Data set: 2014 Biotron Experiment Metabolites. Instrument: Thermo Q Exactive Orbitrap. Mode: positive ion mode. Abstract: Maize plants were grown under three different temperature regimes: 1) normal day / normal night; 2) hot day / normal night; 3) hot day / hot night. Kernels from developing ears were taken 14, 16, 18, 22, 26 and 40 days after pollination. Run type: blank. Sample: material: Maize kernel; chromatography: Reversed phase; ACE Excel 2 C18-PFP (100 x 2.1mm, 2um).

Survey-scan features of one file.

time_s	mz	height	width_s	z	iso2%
677	147.0791	6.0e5	2	1	-
677	140.0589	5.0e5	2	1	-
677	83.0613	4.4e5	1	-	-
677	112.0640	3.4e5	2	-	-
677	86.0436	2.0e5	2	-	-
677	99.0798	1.9e5	2	-	-
677	71.0374	1.5e5	1	-	-
677	137.0952	1.2e5	2	-	-
677	119.0614	1.1e5	1	-	-
677	79.0423	1.1e5	2	-	-
677	118.0528	8.6e4	1	-	-
677	125.0863	7.7e4	1	-	-
677	175.0975	6.8e4	1	-	-
677	99.0560	6.8e4	2	-	-
677	127.0141	6.0e4	1	-	-
677	127.0395	5.5e4	1	-	-
677	108.0570	3.9e5	1	-	-
677	110.0483	3.5e5	2	-	-
677	83.0505	2.0e5	2	-	-
677	202.1080	2.0e5	1	-	-
677	105.0451	1.4e5	1	-	-
677	80.0334	1.3e5	2	-	-
677	174.0902	1.3e5	1	-	-
677	179.0933	1.1e5	2	-	-
677	84.0566	8.2e4	1	-	-
677	111.0804	6.9e4	1	-	-
681	202.1079	1.6e5	2	1	-
681	104.0375	1.2e5	1	-	-
681	174.0901	1.2e5	2	-	-
681	119.0615	1.1e5	1	-	-
681	179.0931	8.9e4	2	-	-
681	127.0138	8.6e4	1	-	-
681	153.0898	8.4e4	2	-	-
681	99.0559	7.9e4	2	-	-
681	126.0789	6.6e4	4	-	-
681	122.0493	5.5e4	1	-	-
681	107.0608	1.6e6	2	-	-
681	91.0296	1.6e6	1	-	-
681	132.0564	1.6e6	4	-	-
681	176.1051	1.1e6	4	-	-
681	133.0643	1.1e6	2	-	-
681	147.0790	5.9e5	2	-	-
681	108.0695	5.2e5	4	1	14
681	95.0610	5.0e5	2	-	-
681	112.0640	3.8e5	1	-	-
681	110.0482	3.5e5	2	-	-
681	83.0504	2.4e5	2	-	-
681	100.0395	2.0e5	2	-	-
681	86.0247	1.8e5	2	-	-
681	126.0660	1.6e5	2	-	-
681	99.0800	1.6e5	2	-	-
681	95.0502	1.5e5	1	-	-
681	111.0562	1.3e5	2	-	-
681	105.0450	1.2e5	4	-	-
681	137.0954	1.1e5	2	-	-
681	95.0251	9.7e4	2	-	-
681	127.0397	6.8e4	1	-	-
681	83.0612	4.3e5	1	-	-
681	108.0569	3.2e5	1	-	-
681	71.0374	1.7e5	1	-	-
681	212.1180	1.2e5	2	-	-
683	84.0565	6.9e4	1	-	-
683	140.0588	4.9e5	2	-	-
683	83.0611	3.8e5	1	1	-
683	171.1490	1.4e5	2	-	-
683	125.0859	9.8e4	2	-	-
683	118.0527	8.7e4	2	-	-
683	148.0836	5.3e4	1	-	-
683	106.0530	1.6e5	1	-	-
683	71.0373	1.5e5	1	-	-
683	95.0249	9.7e4	1	-	-
683	97.0403	8.2e4	1	-	-
683	86.0377	6.4e4	1	-	-
683	123.0647	4.2e5	1	-	-
683	80.0332	1.3e5	1	-	-
684	149.0925	2.6e5	2	-	-
687	82.0453	1.1e5	3	-	-
689	119.0610	6.5e4	2	-	-
689	123.0647	2.5e5	3	-	-
689	126.0663	1.1e5	2	-	-
689	82.0452	1.1e5	1	-	-
689	111.0560	9.1e4	2	-	-
689	179.0928	6.6e4	2	-	-
689	118.0526	5.6e4	1	-	-
689	92.0378	1.5e6	2	-	-
689	133.0642	8.1e5	2	-	-
689	95.0609	4.1e5	2	-	-
689	149.0923	2.6e5	2	-	-
689	106.0529	1.3e5	2	-	-
689	105.0449	1.0e5	2	-	-
689	149.0632	8.9e4	1	-	-
689	104.0373	8.4e4	2	-	-
689	99.0559	6.6e4	2	-	-
689	126.0788	6.4e4	1	-	-
689	83.0611	3.1e5	2	-	-
690	80.0379	1.6e6	2	-	-
690	91.0295	1.1e6	1	-	-
690	140.0585	3.8e5	2	1	-
690	112.0639	3.0e5	1	-	-
690	71.0374	1.1e5	1	-	-
